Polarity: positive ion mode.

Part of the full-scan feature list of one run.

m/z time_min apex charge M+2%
478.465 14.98 1.5e1 - -
498.515 14.98 1.5e1 - -
138.984 14.98 3.2e1 - -
465.271 14.98 1.7e1 - -
588.574 14.98 1.3e1 - -
188.986 14.98 1.2e1 - -
105.965 14.98 6.1e0 - -
145.962 14.99 4.3e1 - -
580.591 14.99 2.6e1 - -
562.546 14.99 2.3e1 - -
494.492 14.99 2.1e1 - -
142.998 15.00 3.0e1 - -
508.511 15.00 2.1e1 - -
103.962 15.00 9.1e0 - -
550.555 15.01 3.0e1 - -
156.995 15.01 2.1e1 - -
282.287 15.02 1.7e1 - -
586.543 15.02 1.4e1 - -
672.670 15.02 1.1e1 - -
521.515 15.02 1.0e1 - -
690.682 15.02 9.0e0 - -
505.272 15.02 7.1e0 - -
201.011 15.02 5.6e0 - -
525.529 15.03 1.6e1 - -
715.205 15.03 1.5e1 - -
468.466 15.03 1.5e1 - -
567.579 15.03 1.3e1 - -
481.458 15.03 1.2e1 - -
165.997 15.04 3.8e1 - -
536.522 15.04 2.9e1 - -
496.493 15.04 2.7e1 - -
650.660 15.04 1.5e1 - -
484.500 15.04 1.5e1 - -
552.559 15.04 2.5e1 - -
117.972 15.04 1.8e1 - -
102.133 15.04 1.6e1 - -
103.966 15.04 1.3e1 - -
447.266 15.04 1.1e1 - -
538.548 15.05 2.8e1 - -
526.543 15.05 2.2e1 - -
140.971 15.05 2.1e1 - -
114.021 15.05 2.1e1 - -
183.975 15.05 1.9e1 - -
616.600 15.05 1.6e1 - -
584.609 15.05 1.4e1 - -
149.029 15.05 9.1e0 - -
225.998 15.05 7.7e0 - -
343.822 15.05 6.3e0 - -
566.582 15.06 3.3e1 - -
632.623 15.06 2.5e1 - -
540.557 15.06 2.2e1 - -
532.495 15.06 2.0e1 - -
483.459 15.06 8.1e0 - -
142.993 15.07 4.1e1 - -
578.584 15.07 2.9e1 - -
574.533 15.07 2.0e1 - -
282.295 15.07 1.4e1 - -
168.001 15.07 1.3e1 - -
156.998 15.08 3.5e1 - -
550.544 15.08 3.2e1 - -
548.528 15.08 3.1e1 - -
534.507 15.08 3.0e1 - -
549.544 15.08 1.7e1 - -
708.720 15.08 6.1e0 - -
608.628 15.09 2.5e1 - -
520.489 15.09 2.1e1 - -
504.468 15.09 1.6e1 - -
101.972 15.09 1.5e1 - -
187.985 15.09 1.1e1 - -
661.675 15.09 1.0e1 - -
554.576 15.09 2.6e1 - -
100.961 15.09 1.9e1 - -
480.462 15.09 1.5e1 - -
634.639 15.09 1.5e1 - -
678.697 15.09 1.4e1 - -
524.532 15.10 3.3e1 - -
564.563 15.11 2.4e1 - -
494.829 15.11 1.8e1 - -
927.233 15.11 1.3e1 - -
256.926 15.12 3.1e1 - -
518.482 15.12 1.8e1 - -
507.283 15.12 1.8e1 - -
565.561 15.12 1.8e1 - -
589.568 15.12 1.3e1 - -
682.178 15.12 1.0e1 - -
113.970 15.13 3.2e1 - -
103.960 15.13 1.9e1 - -
574.548 15.13 1.4e1 - -
110.023 15.14 3.0e1 - -
157.091 15.14 8.4e0 - -
631.602 15.14 8.1e0 - -
102.134 15.15 1.9e1 - -
167.992 15.15 1.7e1 - -
581.580 15.15 1.5e1 - -
158.982 15.15 1.3e1 - -
102.096 15.15 1.0e1 - -
284.918 15.16 4.3e1 - -
576.566 15.16 3.1e1 - -
594.614 15.16 3.0e1 - -
634.635 15.16 2.5e1 - -
102.512 15.16 1.3e1 - -
138.986 15.17 3.6e1 - -
551.541 15.17 1.7e1 - -
661.656 15.17 8.9e0 - -
746.606 15.17 7.1e0 - -
562.543 15.18 3.1e1 - -
313.281 15.18 2.4e1 - -
154.971 15.18 2.3e1 - -
676.696 15.18 1.2e1 - -
547.506 15.18 1.2e1 - -
125.975 15.18 1.2e1 - -
354.943 15.18 1.1e1 - -
580.590 15.19 3.5e1 - -
620.621 15.19 2.9e1 - -
244.896 15.19 2.6e1 - -
183.968 15.19 1.5e1 - -
629.603 15.19 1.2e1 - -
578.570 15.20 3.7e1 - -
688.681 15.20 1.3e1 - -
527.553 15.20 1.1e1 - -
564.563 15.20 3.5e1 - -
480.467 15.20 2.1e1 - -
539.551 15.20 1.5e1 - -
131.536 15.20 1.1e1 - -
111.288 15.20 1.0e1 - -
513.532 15.20 8.1e0 - -
522.507 15.21 2.5e1 - -
604.590 15.21 2.0e1 - -
621.616 15.21 1.8e1 - -
633.632 15.21 1.5e1 - -
692.675 15.21 1.3e1 - -
311.920 15.21 6.1e0 - -
128.961 15.21 5.1e0 - -
606.608 15.22 4.0e1 - -
114.020 15.22 2.6e1 - -
103.960 15.22 2.0e1 - -
498.506 15.22 1.8e1 - -
602.574 15.22 1.5e1 - -
649.658 15.22 1.3e1 - -
633.644 15.22 1.3e1 - -
112.973 15.22 1.2e1 - -
639.173 15.22 1.0e1 - -
142.996 15.23 3.6e1 - -
576.555 15.23 3.1e1 - -
541.559 15.23 1.6e1 - -
507.487 15.23 1.1e1 - -
659.660 15.23 1.1e1 - -
481.466 15.23 1.0e1 - -
160.988 15.23 5.1e0 - -
138.989 15.24 3.3e1 - -
534.516 15.24 3.3e1 - -
586.552 15.24 2.6e1 - -
715.213 15.24 2.0e1 - -
615.580 15.24 1.5e1 - -
295.912 15.24 1.4e1 - -
681.643 15.24 1.0e1 - -
712.671 15.24 1.0e1 - -
288.913 15.24 1.0e1 - -
256.924 15.25 3.2e1 - -
608.632 15.25 2.9e1 - -
520.501 15.25 2.7e1 - -
582.601 15.25 2.3e1 - -
662.668 15.25 2.2e1 - -
553.571 15.25 1.7e1 - -
587.539 15.25 1.0e1 - -
165.999 15.26 4.3e1 - -
245.892 15.26 4.2e1 - -
580.599 15.26 3.1e1 - -
560.532 15.26 2.6e1 - -
506.486 15.26 1.7e1 - -
207.025 15.26 1.2e1 - -
637.324 15.26 9.1e0 - -
648.649 15.26 2.5e1 - -
664.681 15.26 2.2e1 - -
647.634 15.26 1.3e1 - -
111.285 15.26 8.1e0 - -
286.913 15.27 2.6e1 - -
658.639 15.27 2.4e1 - -
100.965 15.27 2.3e1 - -
635.633 15.27 1.9e1 - -
544.508 15.27 1.9e1 - -
567.587 15.27 1.7e1 - -
600.552 15.27 1.4e1 - -
112.117 15.27 8.6e0 - -
165.994 15.28 3.3e1 - -
562.546 15.28 3.2e1 - -
536.535 15.29 3.7e1 - -
138.984 15.29 3.3e1 - -
484.500 15.29 2.6e1 - -
149.030 15.29 1.4e1 - -
224.999 15.29 1.2e1 - -
124.968 15.29 1.1e1 - -
526.543 15.30 3.4e1 - -
560.522 15.30 2.3e1 - -
117.968 15.30 2.1e1 - -
285.919 15.30 1.6e1 - -
558.518 15.30 1.6e1 - -
698.677 15.30 1.1e1 - -
532.500 15.31 2.4e1 - -
549.521 15.31 2.2e1 - -
547.523 15.31 1.6e1 - -
704.722 15.31 1.5e1 - -
183.970 15.31 1.2e1 - -
672.659 15.31 1.2e1 - -
665.696 15.31 1.0e1 - -
504.461 15.31 1.0e1 - -
495.495 15.31 7.1e0 - -
478.452 15.31 7.1e0 - -
596.615 15.31 3.0e1 - -
650.664 15.31 2.9e1 - -
646.648 15.31 2.5e1 - -
730.749 15.31 1.0e1 - -
694.732 15.31 9.1e0 - -
592.595 15.32 4.4e1 1 -
117.965 15.32 2.5e1 - -
182.194 15.32 1.4e1 - -
179.000 15.32 1.0e1 - -
696.655 15.32 8.1e0 - -
564.569 15.33 3.6e1 - -
618.616 15.33 3.4e1 - -
582.604 15.33 2.6e1 - -
609.626 15.33 2.1e1 - -
100.961 15.33 2.0e1 - -
103.963 15.33 1.8e1 - -
539.546 15.33 1.6e1 - -
639.685 15.33 1.5e1 - -
495.476 15.33 1.3e1 - -
513.547 15.33 9.7e0 - -
740.675 15.33 7.1e0 - -
622.632 15.34 3.8e1 - -
594.608 15.34 3.3e1 - -
604.593 15.34 2.8e1 - -
453.799 15.34 2.6e1 - -
112.975 15.34 1.3e1 - -
522.515 15.35 3.8e1 - -
508.500 15.35 3.0e1 - -
105.963 15.35 1.0e1 - -
510.511 15.36 3.5e1 - -
638.674 15.36 2.4e1 - -
626.556 15.36 9.2e0 - -
171.155 15.36 8.0e0 - -
538.542 15.37 4.4e1 - -
562.542 15.37 3.6e1 - -
624.652 15.37 2.6e1 - -
523.521 15.37 2.4e1 - -
113.973 15.37 2.3e1 - -
647.654 15.37 1.9e1 - -
692.732 15.37 1.7e1 - -
527.551 15.37 1.6e1 - -
927.268 15.37 1.6e1 - -
167.996 15.37 1.4e1 - -
245.896 15.37 4.1e1 - -
338.355 15.37 3.3e1 - -
610.638 15.37 2.4e1 - -
607.608 15.37 2.1e1 - -
114.020 15.37 2.0e1 - -
589.550 15.37 1.5e1 - -
554.567 15.38 3.9e1 - -
546.520 15.38 2.9e1 - -
553.567 15.38 2.2e1 - -
634.640 15.39 3.6e1 - -
574.540 15.39 3.2e1 - -
137.971 15.39 2.0e1 - -
102.137 15.39 1.7e1 - -
499.511 15.39 1.4e1 - -
550.543 15.40 4.4e1 - -
642.608 15.40 2.3e1 - -
637.319 15.40 1.1e1 3 -
125.978 15.40 8.1e0 - -
563.543 15.41 1.5e1 - -
497.516 15.41 1.5e1 - -
507.498 15.41 1.1e1 - -
568.595 15.42 3.6e1 - -
660.650 15.42 3.3e1 - -
614.566 15.42 3.0e1 - -
630.607 15.42 2.2e1 - -
103.961 15.42 1.7e1 - -
113.525 15.42 1.5e1 - -
153.132 15.42 5.1e0 - -
284.919 15.42 3.9e1 - -
635.652 15.42 1.9e1 - -
678.695 15.42 1.7e1 - -
651.652 15.42 1.1e1 - -
179.003 15.42 8.1e0 - -
580.581 15.43 4.0e1 - -
608.618 15.43 3.6e1 - -
508.494 15.43 2.4e1 - -
623.632 15.43 2.2e1 - -
601.578 15.43 1.3e1 - -
540.556 15.44 4.1e1 - -
554.578 15.44 4.1e1 1 -
650.679 15.44 2.9e1 - -
520.493 15.44 2.5e1 - -
558.524 15.44 1.8e1 - -
686.664 15.44 1.4e1 - -
224.987 15.44 1.4e1 - -
667.717 15.44 8.1e0 - -
733.761 15.44 8.1e0 - -
414.284 15.44 4.1e0 - -
576.560 15.45 4.4e1 - -
560.525 15.45 3.2e1 - -
102.133 15.45 1.5e1 - -
604.591 15.46 3.6e1 - -
567.582 15.46 2.6e1 - -
581.606 15.46 2.1e1 - -
525.539 15.46 1.9e1 - -
643.595 15.46 7.1e0 - -
171.161 15.46 7.1e0 - -
756.737 15.46 6.1e0 - -
549.539 15.47 1.9e1 - -
113.968 15.47 1.5e1 - -
497.505 15.47 1.5e1 - -
511.509 15.47 1.5e1 - -
303.910 15.47 5.1e0 - -
596.611 15.48 3.5e1 - -
672.659 15.48 1.7e1 - -
688.697 15.48 1.7e1 - -
101.972 15.48 1.1e1 - -
170.102 15.48 1.1e1 - -
149.035 15.48 1.1e1 - -
185.990 15.48 7.5e0 - -
522.516 15.48 3.9e1 - -
636.651 15.48 3.8e1 - -
638.676 15.48 2.2e1 - -
572.527 15.48 1.7e1 - -
241.898 15.48 1.7e1 - -
514.561 15.48 1.5e1 - -
165.998 15.49 3.3e1 - -
583.610 15.49 1.8e1 - -
117.968 15.49 1.7e1 - -
615.592 15.49 1.6e1 - -
102.094 15.49 1.4e1 - -
608.628 15.50 3.5e1 - -
526.531 15.50 3.3e1 - -
245.891 15.50 3.3e1 - -
109.525 15.50 9.1e0 - -
215.898 15.50 9.1e0 - -
592.597 15.51 4.3e1 - -
186.986 15.51 3.8e1 - -
632.635 15.51 3.0e1 - -
563.554 15.51 2.6e1 - -
539.553 15.51 2.6e1 - -
692.696 15.51 2.5e1 - -
506.482 15.51 2.4e1 - -
100.967 15.51 2.0e1 - -
612.639 15.51 1.6e1 - -
727.667 15.51 9.3e0 - -
734.734 15.51 7.8e0 - -
540.566 15.52 4.2e1 - -
662.677 15.52 4.2e1 - -
512.530 15.52 2.9e1 - -
504.469 15.52 1.4e1 - -
590.580 15.53 4.1e1 - -
662.659 15.53 2.9e1 - -
101.513 15.53 2.6e1 - -
672.669 15.53 2.3e1 - -
518.476 15.53 1.2e1 - -
588.563 15.53 3.7e1 - -
553.571 15.53 2.8e1 - -
593.601 15.53 2.2e1 - -
542.580 15.53 2.0e1 - -
631.610 15.53 1.7e1 - -
758.738 15.53 9.1e0 - -
145.963 15.54 4.1e1 - -
548.530 15.54 3.9e1 - -
245.886 15.54 3.3e1 - -
496.489 15.54 2.3e1 - -
595.616 15.54 2.2e1 - -
665.677 15.54 1.7e1 - -
561.527 15.54 1.4e1 - -
616.598 15.55 3.5e1 - -
537.532 15.55 2.8e1 - -
101.015 15.55 2.5e1 - -
507.491 15.55 1.2e1 - -
668.605 15.55 6.8e0 - -
606.619 15.56 4.3e1 - -
522.525 15.56 3.6e1 - -
508.496 15.56 2.7e1 - -
603.577 15.56 2.3e1 - -
244.898 15.56 1.7e1 - -
531.413 15.56 1.2e1 - -
700.696 15.56 1.1e1 - -
701.716 15.56 6.1e0 - -
567.571 15.57 2.4e1 - -
103.962 15.57 2.3e1 - -
679.689 15.57 1.9e1 - -
644.605 15.57 1.9e1 - -
182.199 15.57 1.6e1 - -
691.714 15.57 1.4e1 - -
413.275 15.57 1.2e1 - -
171.156 15.57 6.1e0 - -
596.622 15.58 4.1e1 - -
618.612 15.58 4.0e1 - -
115.969 15.58 3.6e1 - -
715.212 15.58 2.7e1 - -
597.617 15.58 2.2e1 - -
225.000 15.58 1.5e1 - -
136.024 15.58 1.0e1 - -
142.996 15.59 4.0e1 - -
610.629 15.59 3.5e1 - -
